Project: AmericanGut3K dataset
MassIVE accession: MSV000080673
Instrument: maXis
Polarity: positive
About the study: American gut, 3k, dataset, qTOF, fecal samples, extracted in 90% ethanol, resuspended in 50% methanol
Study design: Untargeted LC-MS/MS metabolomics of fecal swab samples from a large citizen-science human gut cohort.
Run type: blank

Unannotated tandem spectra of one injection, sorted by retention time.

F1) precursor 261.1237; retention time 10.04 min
90.9758 = 0.66
107.9496 = 0.76
134.0570 = 0.66
134.9989 = 1.00
193.0952 = 0.79
215.0908 = 0.86
231.0273 = 0.69

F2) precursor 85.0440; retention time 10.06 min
84.0449 = 1.00
85.0456 = 0.14

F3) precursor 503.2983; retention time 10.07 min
145.0834 = 0.35
163.0044 = 0.35
168.0330 = 0.25
181.9514 = 0.23
227.1376 = 0.41
300.0795 = 0.27
341.1855 = 0.24
382.1781 = 0.27
399.2302 = 0.45
447.2664 = 0.23
457.2807 = 0.93
485.3440 = 0.25
500.4955 = 0.24
501.3300 = 1.00

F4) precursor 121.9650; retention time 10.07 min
121.0760 = 0.03
121.9655 = 1.00
122.0692 = 0.08
122.0968 = 0.08

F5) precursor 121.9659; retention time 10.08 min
95.0629 = 0.01
121.9654 = 1.00

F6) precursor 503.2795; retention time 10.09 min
160.9675 = 0.08
175.1327 = 0.08
216.9222 = 0.09
275.1581 = 0.08
399.2353 = 0.09
437.2154 = 0.08
457.2767 = 0.23
500.3663 = 0.09
501.2580 = 0.10
501.3270 = 0.20
501.3749 = 0.18
501.4153 = 0.15
501.5389 = 0.08
503.2843 = 1.00

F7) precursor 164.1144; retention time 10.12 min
120.0790 = 0.20
122.0689 = 0.22
124.0865 = 1.00
125.0727 = 0.17
147.0748 = 0.15
148.0873 = 0.34

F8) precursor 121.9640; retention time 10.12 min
82.0665 = 0.02
98.9512 = 0.02
121.9656 = 1.00

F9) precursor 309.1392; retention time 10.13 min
162.9983 = 0.60
177.1160 = 0.47
268.2973 = 0.67
269.1481 = 0.44
270.3158 = 0.60
292.1786 = 0.56
292.2588 = 0.47
307.1732 = 1.00

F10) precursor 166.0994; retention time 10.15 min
83.0601 = 0.02
124.0870 = 0.83
125.0699 = 0.07
125.0889 = 0.24
126.0793 = 0.02
137.0910 = 0.04
148.0903 = 0.06
149.0885 = 0.04
150.0661 = 0.08
166.0973 = 1.00

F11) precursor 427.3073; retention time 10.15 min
90.9792 = 0.06
106.9502 = 0.05
162.9983 = 0.05
169.0353 = 0.05
175.0466 = 0.05
190.9047 = 0.06
206.9824 = 0.07
226.9539 = 0.08
258.8925 = 0.05
342.9958 = 0.05
358.9529 = 0.07
405.0161 = 0.05
425.2516 = 0.05
427.3073 = 1.00

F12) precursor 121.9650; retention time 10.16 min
82.0627 = 0.02
83.0619 = 0.01
121.9657 = 1.00
